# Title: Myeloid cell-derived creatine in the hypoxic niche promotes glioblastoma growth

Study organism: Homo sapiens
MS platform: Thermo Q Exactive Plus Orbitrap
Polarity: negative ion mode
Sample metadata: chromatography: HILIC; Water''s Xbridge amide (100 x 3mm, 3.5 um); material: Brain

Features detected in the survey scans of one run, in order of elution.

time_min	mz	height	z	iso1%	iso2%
0.10	171.8315	1.9e5	-	-	-
0.17	134.8946	2.4e6	-	-	-
0.17	140.0354	4.4e4	-	-	-
0.17	153.0305	4.4e4	-	-	-
0.20	124.0039	6.4e4	-	-	-
0.23	138.9706	8.3e4	-	-	-
0.26	170.8332	1.8e5	-	-	-
0.26	152.0118	3.4e4	-	-	-
0.26	150.0438	2.9e4	-	-	-
0.30	74.0247	1.0e6	-	-	-
0.30	125.8996	9.1e4	-	-	-
0.30	119.1722	5.3e4	-	-	-
0.30	159.9923	4.4e4	-	-	-
0.30	329.2490	3.4e4	-	-	-
0.30	136.9744	3.4e4	-	-	-
0.30	327.1145	3.2e4	-	-	-
0.33	173.8287	5.1e4	-	-	-
0.36	242.1759	4.8e4	-	-	-
0.36	145.0869	4.0e4	-	-	-
0.40	174.8289	5.2e4	-	-	-
0.43	134.8946	1.8e6	-	-	-
0.43	150.0003	7.1e4	-	-	-
0.43	156.0665	4.1e4	-	-	-
0.46	237.9512	3.4e4	-	-	-
0.46	110.0440	3.1e4	-	-	-
0.50	88.0403	2.6e6	-	-	-
0.50	69.0094	1.1e5	-	-	-
0.50	314.9803	4.6e4	-	-	-
0.50	112.9835	3.8e4	-	-	-
0.50	138.0389	3.7e4	-	-	-
0.50	181.0349	3.6e4	-	-	-
0.50	163.0764	3.2e4	-	-	-
0.53	128.0353	2.3e6	-	-	-
0.53	275.0359	4.3e4	-	-	-
0.53	146.0248	4.2e4	-	-	-
0.53	145.0618	4.0e4	-	-	-
0.53	140.0466	3.8e4	-	-	-
0.56	114.0559	2.3e6	-	-	-
0.56	74.0247	1.0e6	-	-	-
0.56	61.9882	5.3e5	-	-	-
0.56	149.9449	3.4e4	-	-	-
0.56	194.9555	3.1e4	-	-	-
0.60	121.0297	7.7e5	-	-	-
0.60	288.9088	2.9e5	-	-	-
0.60	116.0352	1.4e5	-	-	-
0.60	287.9114	1.2e5	-	-	-
0.60	149.9877	5.7e4	-	-	-
0.60	210.9388	4.9e4	-	-	-
0.60	339.2005	3.2e4	-	-	-
0.63	96.9697	2.9e5	-	-	-
0.63	128.8921	3.0e4	-	-	-
0.63	180.0238	2.9e4	-	-	-
0.66	158.9117	3.7e5	-	-	-
0.66	213.1859	4.4e4	-	-	-
0.66	243.0460	4.0e4	-	-	-
0.66	182.0751	4.0e4	-	-	-
0.66	290.9058	3.1e4	-	-	-
0.69	211.9312	1.1e5	-	-	-
0.69	169.8773	9.7e4	-	-	-
0.69	110.0011	9.6e4	-	-	-
0.69	289.9085	6.8e4	-	-	-
0.69	61.0203	6.3e4	-	-	-
0.69	160.0614	4.6e4	-	-	-
0.69	153.0193	2.9e4	-	-	-
0.73	88.0403	2.6e6	-	-	-
0.73	119.0393	1.5e5	-	-	-
0.73	93.0093	1.3e5	-	-	-
0.73	109.9883	7.3e4	-	-	-
0.73	283.1031	4.5e4	-	-	-
0.73	119.0430	3.6e4	-	-	-
0.73	159.0662	3.5e4	-	-	-
0.73	145.0618	3.1e4	-	-	-
0.76	154.0370	9.6e4	-	-	-
0.76	180.0877	5.2e4	-	-	-
0.76	398.1046	5.0e4	-	-	-
0.76	200.0232	3.7e4	-	-	-
0.76	273.0567	3.5e4	-	-	-
0.76	224.9781	3.1e4	-	-	-
0.79	118.8971	2.9e4	-	-	-
0.83	114.0559	2.0e6	-	-	-
0.83	119.0314	1.8e5	-	-	-
0.83	268.9013	9.7e4	-	-	-
0.83	196.9943	4.0e4	-	-	-
0.83	99.0087	2.9e4	-	-	-
0.86	88.0403	2.6e6	-	-	-
0.86	125.9000	1.2e5	-	-	-
0.86	101.0243	1.2e5	-	-	-
0.86	119.0407	6.9e4	-	-	-
0.86	153.0305	3.8e4	-	-	-
0.86	174.0075	3.8e4	-	-	-
0.89	125.0243	5.9e4	-	-	-
0.89	128.0046	4.6e4	-	-	-
0.89	160.9662	3.6e4	-	-	-
0.93	110.0012	8.2e4	-	-	-
0.93	119.0542	5.3e4	-	-	-
0.93	210.9383	4.0e4	-	-	-
0.93	304.0262	3.4e4	-	-	-
0.93	123.9709	3.3e4	-	-	-
0.96	119.0698	6.7e4	-	-	-
0.96	153.0192	3.9e4	-	-	-
